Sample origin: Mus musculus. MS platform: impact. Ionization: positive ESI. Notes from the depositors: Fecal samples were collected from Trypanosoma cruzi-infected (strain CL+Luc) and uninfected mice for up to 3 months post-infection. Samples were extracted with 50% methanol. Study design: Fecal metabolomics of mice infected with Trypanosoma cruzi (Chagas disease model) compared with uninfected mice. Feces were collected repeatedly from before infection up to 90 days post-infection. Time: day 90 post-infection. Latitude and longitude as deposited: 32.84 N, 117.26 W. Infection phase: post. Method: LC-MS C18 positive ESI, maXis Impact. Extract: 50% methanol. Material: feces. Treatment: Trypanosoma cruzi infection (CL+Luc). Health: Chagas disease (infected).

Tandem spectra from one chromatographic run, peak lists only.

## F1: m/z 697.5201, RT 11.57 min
409.2712 100
438.2916 98
467.3120 98
447.2953 94
117.0958 89
175.1375 84
505.3385 83
389.2532 81
621.4196 72
496.3335 69
563.3794 64
380.2498 62
525.3535 59
679.4608 59

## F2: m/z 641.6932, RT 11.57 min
438.2913 100
496.3366 89
525.8569 66
467.3130 63
431.2844 63
525.3516 57
639.3928 56
505.3283 55
447.2927 53
175.1361 50
409.2732 49
554.8789 45
389.2551 44
554.3776 43

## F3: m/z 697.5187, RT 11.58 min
117.0955 100
467.3121 100
438.2898 89
447.2936 88
389.2540 84
505.3369 77
409.2713 75
496.3341 70
175.1372 63
679.4617 60
380.2494 59
563.3771 56
621.4204 52
525.3548 46

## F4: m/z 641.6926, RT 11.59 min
467.3136 100
563.3699 91
505.3279 91
639.4046 86
447.2801 85
496.3302 84
438.2935 82
525.3541 80
431.2780 77
409.2726 73
349.1847 54
402.2621 52
373.2427 52
496.8376 51

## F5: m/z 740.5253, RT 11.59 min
721.1649 100
737.5021 94
460.3067 83
720.8258 78
447.2953 69
438.2931 64
117.0964 64
431.2836 61
679.4604 60
389.2542 59
409.2709 57
721.4963 56
402.2620 54
621.4257 53

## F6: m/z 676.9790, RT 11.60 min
674.7029 100
674.4550 97
674.9549 84
133.0896 70
555.3660 63
117.0951 61
403.2564 60
99.0842 55
175.1351 54
468.3095 54
533.3586 51
675.2044 49
505.3322 48
374.2333 47

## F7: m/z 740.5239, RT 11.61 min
721.1618 100
117.0947 99
737.5004 96
460.3003 96
447.2927 90
679.4577 86
431.2813 82
505.3330 81
467.3132 78
438.2899 75
402.2606 74
518.3446 74
409.2674 72
621.4196 67

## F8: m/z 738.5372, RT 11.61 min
117.0949 100
467.3129 99
679.4598 92
496.3313 87
438.2893 86
447.2942 85
489.3277 83
389.2520 80
409.2682 77
460.3033 77
735.5024 77
723.4831 75
736.1690 73
175.1373 72

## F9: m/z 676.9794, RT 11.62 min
674.4509 100
675.4493 79
175.1374 61
674.6938 55
674.9504 55
381.2413 54
403.2502 47
417.2690 46
117.0958 46
177.1178 46
99.0844 45
512.3275 45
439.2833 44
541.3489 44

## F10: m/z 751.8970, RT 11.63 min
453.2974 100
117.0955 96
424.2727 94
511.3357 93
482.3161 92
467.3092 82
409.2697 79
540.3569 78
395.2534 77
447.2956 75
679.4614 75
438.2902 74
380.2456 70
709.4712 68

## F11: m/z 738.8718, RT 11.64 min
438.2883 100
117.0956 100
447.2954 89
431.2838 85
679.4570 84
496.3293 79
621.4191 79
409.2692 77
460.3015 74
563.3751 72
175.1373 72
736.7439 71
402.2608 69
467.3121 67

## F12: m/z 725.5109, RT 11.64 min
706.1501 100
706.4865 89
706.8203 68
467.3110 32
707.1533 28
438.2889 28
496.3284 26
721.8323 25
447.2924 23
175.1359 23
679.4593 22
505.3354 22
409.2669 20
389.2517 19

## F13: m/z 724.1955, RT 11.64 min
721.1596 100
720.8251 61
706.4861 58
706.1484 57
721.4927 57
721.8278 35
706.8219 27
505.3358 21
467.3097 20
447.2944 19
438.2898 18
409.2696 18
621.4194 18
496.3299 15

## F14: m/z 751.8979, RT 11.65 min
725.8323 100
511.3353 94
467.3093 92
453.2943 92
447.2929 82
438.2896 80
424.2722 78
117.0961 77
726.1664 76
496.3307 74
737.5025 73
482.3155 72
99.0851 64
409.2686 63

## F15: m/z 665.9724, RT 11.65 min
663.4331 100
663.9440 95
226.9547 94
663.6917 67
117.0951 48
555.3601 46
664.1871 45
526.3403 44
642.4225 41
562.3764 40
620.4099 40
548.3581 40
490.3131 38
133.0897 37

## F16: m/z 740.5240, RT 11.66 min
467.3116 100
438.2906 97
489.3230 87
460.3046 87
737.5005 84
402.2614 84
447.2932 82
117.0953 78
431.2834 76
409.2682 75
518.3457 72
433.2799 66
496.3327 64
389.2527 60

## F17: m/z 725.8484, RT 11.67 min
706.4852 100
706.1516 91
438.2920 57
706.8199 56
467.3114 55
447.2935 54
679.4604 54
496.3319 49
409.2687 48
505.3344 44
117.0951 38
621.4172 37
525.3513 36
563.3776 35

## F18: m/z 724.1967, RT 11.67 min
721.1607 100
467.3112 80
706.4839 79
721.4946 78
447.2961 70
720.8269 69
706.1508 69
679.4598 65
505.3354 64
438.2908 61
409.2693 58
389.2545 54
563.3766 51
117.0959 49

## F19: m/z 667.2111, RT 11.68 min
117.0950 100
446.2841 100
490.3139 99
453.2992 99
663.9436 93
548.3566 91
497.3190 90
439.2852 89
511.3480 85
424.2723 84
403.2549 79
388.2437 77
577.3815 76
417.2693 75

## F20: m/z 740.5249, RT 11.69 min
460.3029 100
489.3248 94
467.3117 89
438.2895 86
737.5001 82
431.2812 81
117.0954 80
409.2691 80
518.3455 77
447.2940 74
679.4612 73
496.3314 71
402.2614 71
547.3658 70

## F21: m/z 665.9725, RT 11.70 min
663.4455 100
475.3094 64
504.3292 64
226.9542 57
117.0974 56
505.3295 55
663.6964 54
482.3164 53
519.3364 53
454.2838 52
417.2662 52
490.3130 50
424.2736 47
609.3779 45

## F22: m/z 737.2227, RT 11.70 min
460.3012 100
438.2911 93
431.2816 88
117.0955 86
489.3216 78
409.2690 76
467.3088 73
447.2950 72
679.4622 71
496.3334 69
402.2647 67
518.3459 65
433.2788 63
505.3358 62

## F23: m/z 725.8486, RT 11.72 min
438.2894 100
467.3107 97
447.2950 89
496.3318 86
409.2699 80
679.4599 73
621.4188 71
525.3522 67
389.2527 66
505.3344 66
563.3770 61
117.0954 59
380.2478 56
554.3735 53

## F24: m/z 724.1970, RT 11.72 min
438.2908 100
679.4596 99
447.2941 94
467.3093 89
505.3349 88
409.2691 85
496.3310 84
117.0954 75
621.4188 72
525.3512 71
563.3776 70
389.2523 62
380.2493 56
554.3746 56

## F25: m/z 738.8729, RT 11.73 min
489.3230 100
460.3033 98
438.2916 90
431.2808 89
505.3355 89
447.2928 84
496.3313 84
409.2677 80
117.0961 78
621.4188 77
518.3441 75
389.2511 74
402.2613 74
563.3785 73

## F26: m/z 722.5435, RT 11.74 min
438.2911 100
467.3107 100
679.4591 83
447.2939 83
409.2683 82
496.3306 81
525.3537 71
563.3773 67
505.3358 66
389.2523 64
621.4188 62
117.0959 61
380.2484 52
554.3729 52

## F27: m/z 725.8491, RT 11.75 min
467.3107 100
496.3318 99
438.2902 97
409.2688 95
447.2951 89
679.4612 83
505.3362 76
525.3525 71
621.4188 70
389.2541 69
563.3766 68
380.2480 57
496.8330 53
117.0951 52

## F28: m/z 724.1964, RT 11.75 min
447.2936 100
467.3108 98
438.2906 94
679.4599 88
496.3318 87
621.4198 86
505.3356 84
409.2686 81
525.3510 77
563.3787 76
389.2528 70
117.0954 63
380.2477 59
554.3727 56

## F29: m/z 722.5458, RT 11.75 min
467.3107 100
438.2903 93
496.3325 90
409.2703 87
447.2933 84
679.4610 83
621.4197 73
389.2534 69
505.3362 68
525.3523 66
563.3762 62
380.2486 60
117.0953 54
554.3747 47

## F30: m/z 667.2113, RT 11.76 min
525.3538 100
621.4189 92
505.3287 87
554.3714 85
226.9569 82
496.8348 80
431.2831 78
467.3109 76
438.2903 68
563.3676 66
409.2676 65
475.3021 65
380.2452 64
614.4074 64

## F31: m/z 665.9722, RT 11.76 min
226.9529 100
117.0940 96
438.2923 90
446.2880 69
389.2426 61
175.1382 61
496.3308 60
511.3387 60
133.0905 59
663.4344 58
489.3235 54
525.3524 54
621.4154 52
351.2278 51

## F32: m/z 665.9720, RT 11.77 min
226.9558 100
525.3544 74
467.3088 71
175.1387 70
518.3398 68
489.3216 64
117.0956 63
409.2691 55
554.3734 53
438.2885 51
389.2546 49
431.2874 49
447.2913 48
87.0480 48

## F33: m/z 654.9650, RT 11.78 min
410.2579 100
424.2772 99
652.4391 90
117.0963 88
490.3199 88
526.3484 87
467.3130 85
569.3892 84
511.8427 83
226.9568 81
541.3514 77
620.4123 75
511.3369 73
419.2621 72

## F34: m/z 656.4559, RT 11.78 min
432.2794 100
540.3574 90
117.0946 90
475.3081 85
511.3298 83
490.3165 82
460.3012 81
621.4146 78
453.2936 77
439.2812 77
482.3178 75
504.3228 69
417.2712 69
533.3501 69

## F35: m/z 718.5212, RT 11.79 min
447.2962 100
117.0958 86
679.4664 80
409.2719 79
467.3136 78
621.4207 77
505.3376 72
438.2926 71
496.3349 69
563.3810 67
389.2543 63
525.3566 62
175.1380 57
380.2508 55

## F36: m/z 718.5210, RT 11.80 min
447.2971 100
505.3389 83
117.0961 81
621.4241 77
467.3149 75
438.2923 74
389.2557 72
679.4658 65
496.3353 65
409.2714 64
563.3831 61
380.2515 59
175.1376 53
525.3559 49

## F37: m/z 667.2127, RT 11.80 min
380.2504 100
525.3568 79
409.2789 76
496.3356 76
554.8795 74
175.1359 66
585.3820 63
447.2931 62
525.8599 62
554.3845 61
563.3668 59
226.9553 58
489.3208 56
467.3156 56

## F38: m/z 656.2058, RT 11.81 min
388.2478 100
467.3147 97
505.3355 96
395.2570 92
547.3633 88
402.2632 85
175.1390 83
518.3528 81
496.3328 81
653.4214 79
533.3531 74
489.3213 74
554.3782 66
639.3990 66

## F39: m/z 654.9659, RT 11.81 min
563.3733 100
446.2894 90
569.3849 86
349.1862 81
653.4080 77
489.3259 77
460.3043 72
526.3439 72
525.3500 70
402.2600 69
447.2904 68
133.0909 68
505.3315 67
562.3710 67

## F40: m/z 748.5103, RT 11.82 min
725.8397 100
725.5044 95
726.1736 62
726.5087 38
726.8422 16
744.8425 5
727.1747 5
745.5174 4
745.1781 4

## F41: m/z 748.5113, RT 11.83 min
725.8347 100
725.5002 85
726.1707 72
726.5017 36
726.8378 13
745.1746 7
744.8389 6
745.5060 4
727.1707 3

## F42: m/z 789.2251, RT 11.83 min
475.3076 100
438.2912 89
117.0957 89
446.2896 87
389.2547 86
725.5000 81
562.3732 76
737.5013 74
740.5073 74
409.2672 71
417.2696 71
621.4197 70
496.3328 69
725.8381 67

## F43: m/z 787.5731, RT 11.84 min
117.0955 100
505.3368 71
438.2886 69
175.1371 67
475.3108 64
725.8360 63
447.2950 60
446.2892 57
496.3308 54
504.3310 53
388.2455 53
533.3504 51
417.2632 47
467.3140 47

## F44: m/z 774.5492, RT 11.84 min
725.8356 100
725.4969 85
726.1674 71
453.2978 41
424.2763 41
482.3175 40
467.3124 37
726.5019 35
511.3365 34
447.2964 34
395.2548 31
540.3585 31
157.1276 31
409.2708 27

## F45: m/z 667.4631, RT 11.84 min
665.9539 100
496.3308 87
554.3715 82
226.9534 75
525.3558 66
496.8351 65
409.2728 62
467.3139 55
117.0958 53
621.4181 47
409.7687 45
525.8556 44
389.2529 44
393.2098 44

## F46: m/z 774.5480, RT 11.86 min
725.8349 100
725.5025 69
726.1681 59
424.2763 39
438.2895 36
453.2981 35
482.3159 33
467.3128 30
117.0953 27
99.0846 26
482.8197 25
409.2722 25
737.5031 24
540.3615 24

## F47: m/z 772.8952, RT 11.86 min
725.8353 100
725.4995 82
726.1677 51
453.2976 41
511.3390 39
117.0960 31
175.1377 30
467.3154 29
726.5028 28
482.3156 27
438.2922 27
409.2697 27
679.4556 26
496.3302 26

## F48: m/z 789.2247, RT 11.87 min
117.0954 100
725.8373 90
504.3292 79
726.1689 78
496.3307 75
740.5117 75
737.5048 74
438.2898 72
175.1368 71
409.2685 70
475.3139 68
447.2924 68
725.5011 67
467.3139 65

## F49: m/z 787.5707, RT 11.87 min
117.0955 100
417.2698 73
504.3302 70
737.5038 67
621.4208 65
99.0860 65
467.3123 62
175.1386 62
679.4639 61
725.5023 59
533.3511 56
409.2697 56
563.3749 55
157.1272 53

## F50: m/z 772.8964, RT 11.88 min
725.8354 100
725.5021 92
453.2970 56
117.0966 53
467.3134 50
175.1379 50
726.1710 50
482.3166 45
540.3610 43
424.2763 40
438.2918 40
419.2659 39
511.3412 39
767.5171 37

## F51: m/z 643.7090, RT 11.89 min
640.9144 100
640.4153 83
641.4167 50
431.2805 48
467.3072 40
505.3386 39
482.3152 37
467.8187 35
446.2840 35
424.2748 32
496.8375 31
496.3330 31
489.3253 30
367.2219 30

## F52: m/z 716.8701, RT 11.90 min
714.7322 100
714.9820 74
714.4803 60
715.2365 48
496.3333 46
438.2934 43
447.2955 39
505.3348 37
467.3128 37
117.0964 35
409.2726 34
380.2497 31
175.1375 30
563.3812 30

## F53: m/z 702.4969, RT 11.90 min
226.9559 100
699.9625 45
621.4026 40
117.0936 37
389.2579 36
563.3721 35
700.4764 34
700.2206 32
175.1357 30
657.4244 29
679.4667 28
681.9556 28
99.0869 27
233.1742 27

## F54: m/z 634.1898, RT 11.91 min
634.1813 100
158.9695 9
226.9566 9
631.4082 7
540.3644 4
431.2814 4
438.2896 3
447.2906 3
402.2664 3
606.9164 3
175.1414 3
90.9813 3
632.4171 2
389.2479 2

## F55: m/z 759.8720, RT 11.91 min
759.8613 100
740.5115 6
438.2932 6
117.0963 6
467.3115 6
737.5012 6
447.2948 5
489.3247 5
496.3324 4
740.1741 4
621.4243 4
389.2557 4
679.4647 4
409.2710 4

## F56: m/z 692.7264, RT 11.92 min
692.7172 100
689.4614 8
117.0968 8
453.2975 7
439.2843 5
133.0932 5
577.3745 5
490.3136 5
99.0860 5
504.3343 4
689.2141 4
432.2715 4
417.2700 4
431.2805 4

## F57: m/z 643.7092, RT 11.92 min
640.9176 100
640.4169 88
409.2728 70
641.4297 61
467.3165 61
117.0958 56
175.1357 54
496.3346 49
525.3478 47
367.2212 46
583.3995 45
641.9269 44
438.2937 41
583.9037 41

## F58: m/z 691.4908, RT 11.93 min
689.4613 100
175.1375 81
689.7191 81
689.2169 72
688.9526 70
511.3434 61
117.0959 60
226.9562 60
656.4364 59
497.3302 54
424.2734 52
526.8516 50
490.3239 50
635.4257 49

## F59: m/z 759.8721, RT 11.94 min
431.2851 100
489.3230 97
402.2636 82
460.3072 80
438.2923 77
447.2975 75
117.0956 75
496.3356 73
723.4922 71
518.3472 70
467.3141 69
409.2716 67
740.5164 61
525.3546 60

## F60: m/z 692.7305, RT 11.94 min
689.4687 100
490.3157 84
468.2980 75
533.3535 72
635.4193 72
540.3677 65
117.0952 63
410.2630 63
613.4037 63
133.0909 62
157.1281 62
483.3091 61
642.4277 61
424.2796 59
